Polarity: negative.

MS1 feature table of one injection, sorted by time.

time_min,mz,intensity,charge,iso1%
27.78,608.138,3.1e3,-,-
27.78,609.067,2.1e3,-,-
27.81,678.139,2.6e4,1,36
27.81,689.075,1.3e4,-,-
27.81,899.105,1.2e4,-,-
27.81,301.036,6.3e3,-,-
27.81,791.214,6.1e3,1,37
27.81,327.578,5.1e3,-,-
27.81,672.144,4.6e3,-,-
27.81,693.098,4.3e3,-,-
27.81,241.050,3.5e3,-,-
27.81,767.815,2.8e3,-,-
27.81,609.224,2.2e3,-,-
27.83,830.122,2.6e4,-,-
27.83,785.113,1.9e4,-,-
27.83,853.100,9.8e3,1,40
27.83,613.159,4.9e3,-,-
27.83,692.076,3.9e3,-,-
27.83,479.121,3.6e3,-,-
27.83,767.169,2.5e3,-,-
27.83,803.226,2.2e3,-,-
27.86,711.180,1.4e4,1,42
27.86,361.572,6.5e3,-,-
27.86,305.577,6.4e3,-,-
27.86,152.288,4.6e3,-,-
27.86,648.125,4.4e3,-,-
27.86,709.163,3.1e3,-,-
27.86,609.085,2.8e3,-,-
27.89,1219.306,2.2e4,1,58
27.89,791.130,2.0e4,1,32
27.89,823.234,5.9e3,-,-
27.89,898.110,5.5e3,-,-
27.89,749.157,5.2e3,-,-
27.89,417.177,4.6e3,-,-
27.89,900.108,4.2e3,-,-
27.92,203.385,1.3e4,-,-
27.92,707.114,4.7e3,-,-
27.92,603.133,3.4e3,-,-
27.92,338.569,3.3e3,-,-
27.92,965.097,3.1e3,-,-
27.92,807.096,2.9e3,-,-
27.92,609.076,2.5e3,-,-
27.95,300.028,1.7e4,-,-
27.95,713.112,1.0e4,1,35
27.95,521.125,5.2e3,-,-
27.95,609.094,3.8e3,-,-
27.95,435.131,3.8e3,-,-
27.95,860.229,2.8e3,-,-
27.99,647.121,1.4e4,-,-
27.99,691.072,1.4e4,-,-
27.99,643.191,5.2e3,-,-
27.99,690.079,4.2e3,-,-
27.99,447.094,4.1e3,-,-
27.99,603.080,3.7e3,-,-
27.99,219.966,3.1e3,-,-
27.99,609.215,3.0e3,-,-
27.99,746.130,2.7e3,-,-
27.99,865.303,2.6e3,-,-
27.99,609.233,2.3e3,-,-
28.02,897.107,1.6e4,-,-
28.02,657.158,8.2e3,-,-
28.02,708.066,8.0e3,-,-
28.02,688.787,5.6e3,2,49
28.02,627.195,4.7e3,-,-
28.02,1059.267,4.6e3,-,-
28.02,740.111,3.6e3,-,-
28.02,945.293,3.5e3,-,-
28.02,852.104,3.4e3,-,-
28.02,223.477,3.0e3,-,-
28.02,610.181,2.6e3,-,-
28.02,1041.637,2.5e3,-,-
28.02,609.049,2.4e3,-,-
28.04,306.077,1.5e4,-,-
28.04,668.116,4.8e3,-,-
28.04,699.181,4.4e3,-,-
28.04,636.107,3.1e3,-,-
28.07,680.790,8.3e3,2,69
28.07,162.954,5.7e3,-,-
28.07,271.062,4.3e3,-,-
28.07,457.209,3.9e3,-,-
28.07,1026.352,2.4e3,-,-
28.09,759.819,2.6e4,2,74
28.09,289.074,8.2e3,-,-
28.09,1110.541,6.4e3,1,60
28.09,841.853,4.6e3,2,76
28.09,1026.248,4.6e3,-,-
28.09,662.099,4.3e3,-,-
28.09,563.103,4.0e3,-,-
28.09,678.792,3.7e3,-,-
28.12,996.342,3.1e3,-,-
28.12,1020.906,3.0e3,-,-
28.14,450.113,5.2e3,-,-
28.17,160.957,8.4e3,-,-
28.17,555.119,7.0e3,-,-
28.17,495.116,5.0e3,-,-
28.17,1099.689,3.3e3,-,-
28.17,834.118,3.2e3,-,-
28.20,1074.310,1.1e4,1,81
28.20,1335.354,7.2e3,-,-
28.20,1163.320,5.0e3,-,-
28.20,1094.544,4.6e3,-,-
28.20,725.246,2.9e3,-,-
28.22,241.734,2.5e4,3,28
28.22,385.602,2.1e4,2,28
28.22,855.156,1.4e4,1,44
28.22,1077.925,1.2e4,2,99
28.22,805.123,1.2e4,1,32
28.22,257.070,9.7e3,-,-
28.22,1004.400,9.4e3,-,-
28.22,782.840,7.3e3,-,-
28.22,829.162,7.0e3,-,-
28.22,1013.154,6.9e3,-,-
28.22,580.140,6.3e3,-,-
28.22,815.229,6.3e3,-,-
28.22,677.174,6.0e3,-,-
28.22,788.193,5.5e3,-,-
28.22,581.154,5.4e3,-,-
28.25,775.833,1.5e4,2,73
28.25,907.179,7.3e3,-,-
28.25,1323.384,5.5e3,-,-
28.25,1100.930,5.2e3,2,77
28.25,222.956,4.3e3,-,-
28.27,681.149,5.5e3,-,-
28.27,882.305,4.7e3,-,-
28.27,597.228,4.1e3,-,-
28.27,597.132,2.5e3,-,-
28.27,820.100,2.5e3,-,-
28.30,795.823,1.8e4,-,-
28.30,946.297,1.7e4,1,55
28.30,1207.343,1.6e4,1,57
28.30,762.832,1.3e4,-,-
28.30,741.191,9.0e3,-,-
28.30,1005.403,7.4e3,-,-
28.30,716.325,5.3e3,-,-
28.30,778.785,5.2e3,-,-
28.30,757.314,5.0e3,-,-
28.30,1188.304,4.5e3,-,-
28.32,449.110,2.4e4,-,-
28.32,839.138,2.4e4,1,31
28.32,357.098,2.3e4,1,25
28.32,727.143,2.1e4,1,33
28.32,1195.379,1.9e4,1,69
28.32,387.109,1.9e4,-,-
28.32,733.159,1.8e4,1,40
28.32,679.109,1.1e4,-,-
28.32,846.214,1.0e4,1,46
28.32,655.134,7.7e3,-,-
28.32,417.120,7.4e3,-,-
28.32,332.587,6.9e3,-,-
28.32,507.152,6.3e3,-,-
28.32,579.171,5.5e3,-,-
28.34,737.824,2.7e4,2,69
28.34,796.325,8.2e3,-,-
28.34,825.806,7.2e3,2,72
28.34,596.172,6.3e3,-,-
28.34,795.132,6.2e3,-,-
28.34,1047.301,5.3e3,-,-
28.37,755.812,2.1e4,2,55
28.37,1476.644,1.7e4,1,65
28.37,380.415,1.5e4,2,33
28.37,380.666,1.1e4,-,-
28.37,828.815,1.0e4,2,56
28.37,1430.640,9.9e3,1,90
28.37,253.612,8.5e3,-,-
28.37,882.803,6.8e3,-,-
28.37,1128.550,6.1e3,-,-
28.37,253.779,6.1e3,-,-
28.37,912.882,4.4e3,-,-
28.39,207.060,6.2e3,-,-
28.39,881.803,5.9e3,-,-
28.41,595.168,1.8e4,-,-
28.41,678.792,1.7e4,2,76
28.41,160.957,7.6e3,-,-
28.44,152.287,1.1e4,-,-
28.44,745.125,8.6e3,-,-
28.47,1020.402,2.7e4,-,-
28.47,899.104,1.5e4,-,-
28.47,1020.903,1.3e4,-,-
28.49,713.112,2.1e4,-,-
28.49,853.100,2.1e4,-,-
28.49,851.100,1.5e4,-,-
28.49,1026.250,1.1e4,-,-
28.52,1059.268,1.9e4,-,-
28.52,609.014,1.2e4,-,-
28.52,338.569,1.1e4,-,-
28.52,667.104,1.0e4,-,-
28.54,1258.285,2.1e4,-,-
28.54,1241.790,1.9e4,-,-
28.54,609.251,8.8e3,-,-
28.57,1043.270,2.7e4,-,-
28.57,699.180,2.6e4,-,-
28.57,1301.231,1.6e4,-,-
28.57,1218.290,1.3e4,-,-
28.57,433.115,1.1e4,-,-
28.57,609.005,8.8e3,-,-
28.60,609.206,2.3e4,-,-
28.60,218.386,2.3e4,-,-
28.60,609.094,2.3e4,1,54
28.60,609.242,1.4e4,-,-
28.60,609.067,1.3e4,-,-
